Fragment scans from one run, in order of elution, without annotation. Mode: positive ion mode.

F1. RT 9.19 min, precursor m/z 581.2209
194.9762=100%
536.1319=33%
563.3313=21%
521.1896=10%
452.2291=8%
564.3738=7%
518.3752=7%
501.8579=6%
497.3109=5%
395.3585=5%
507.4395=5%
319.2387=4%
488.3443=4%
569.9731=4%
528.6570=4%
523.4487=4%
519.1666=4%
545.4674=4%
393.6743=3%
196.0951=3%
277.1655=3%

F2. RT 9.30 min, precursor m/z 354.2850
103.0591=100%
175.0223=71%
337.2181=35%
336.3607=8%
309.2668=6%
266.9790=3%

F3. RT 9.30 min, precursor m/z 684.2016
359.0282=100%
341.0177=69%
149.0448=54%
225.0425=44%
221.0839=43%
285.0097=42%
355.0701=31%
299.0617=22%
239.0945=22%
281.0509=15%
400.9846=14%
167.0557=9%
418.9934=7%
223.0644=7%
266.9976=6%
429.0902=5%
324.9862=5%
207.0327=5%
147.0653=4%

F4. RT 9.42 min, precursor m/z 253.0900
235.1745=100%
210.9887=42%
217.1982=23%
195.0878=21%
207.1827=14%
193.0860=9%
197.1782=9%
225.1723=8%
165.0464=7%
151.0290=6%
137.1147=6%
121.0454=6%
174.9861=5%
211.9743=4%
169.0840=4%
236.1673=4%
141.0742=4%
208.1199=3%
139.1457=3%
176.9702=3%

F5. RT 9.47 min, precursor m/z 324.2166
279.1528=100%
306.2555=29%
307.1657=22%
264.1971=10%
280.0281=8%
266.0995=6%
164.1397=4%
267.0655=4%

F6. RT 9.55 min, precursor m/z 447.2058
391.1167=100%
353.1179=70%
289.1086=50%
273.1332=45%
431.0366=44%
447.2103=37%
140.9858=29%
429.2402=17%
307.2008=15%
85.1210=9%
311.2744=8%
99.1359=6%
392.1410=6%
401.4649=5%
353.9887=5%
402.1956=4%
341.9207=4%
384.2224=3%

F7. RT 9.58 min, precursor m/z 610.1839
355.0697=100%
221.0841=28%
285.0096=27%
299.0617=18%
149.0448=17%
281.0513=15%
239.0946=11%
400.9853=11%
481.1743=10%
415.0370=8%
425.1126=8%
418.9952=6%
344.9766=5%
266.9984=4%
425.3246=3%
167.0556=3%

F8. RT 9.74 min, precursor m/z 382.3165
103.0764=100%
175.0877=62%
337.1862=31%
364.2867=16%
365.2969=7%
319.2197=5%

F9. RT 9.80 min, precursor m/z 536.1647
299.0617=100%
281.0510=84%
149.0448=60%
415.0364=51%
344.9760=22%
359.0281=15%
221.0839=13%
167.0552=12%
341.0182=12%
223.0632=11%
326.9652=8%
239.0949=6%
147.0657=5%
225.0431=3%

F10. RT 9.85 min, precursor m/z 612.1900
357.0669=100%
355.0691=57%
356.0704=36%
221.0839=30%
285.0094=22%
287.0062=19%
149.0444=18%
299.0618=17%
402.9828=14%
239.0952=13%
223.0808=12%
281.0501=12%
417.0358=11%
301.0591=11%
195.0412=10%
286.0101=10%
283.0479=9%
222.0842=9%
300.0629=7%
400.9874=7%
595.1591=7%
240.0948=6%
420.9934=5%
282.0524=5%
241.0909=5%
481.1733=4%
330.3204=4%
167.0553=3%

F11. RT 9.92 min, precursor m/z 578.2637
449.1411=100%
533.1662=91%
494.2432=21%
560.3483=15%
561.3917=11%
515.2771=8%
393.1184=8%
265.2252=6%

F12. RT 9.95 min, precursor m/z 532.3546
375.1720=100%
431.2343=78%
487.2968=28%
532.3548=5%
319.1092=5%

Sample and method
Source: Mus musculus
Mass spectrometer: LTQ Orbitrap Velos
Method: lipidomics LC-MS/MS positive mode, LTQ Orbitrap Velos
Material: lung
Time: 2 days
Project: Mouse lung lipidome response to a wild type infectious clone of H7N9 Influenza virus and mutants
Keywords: omics, lipidomics, H7N9
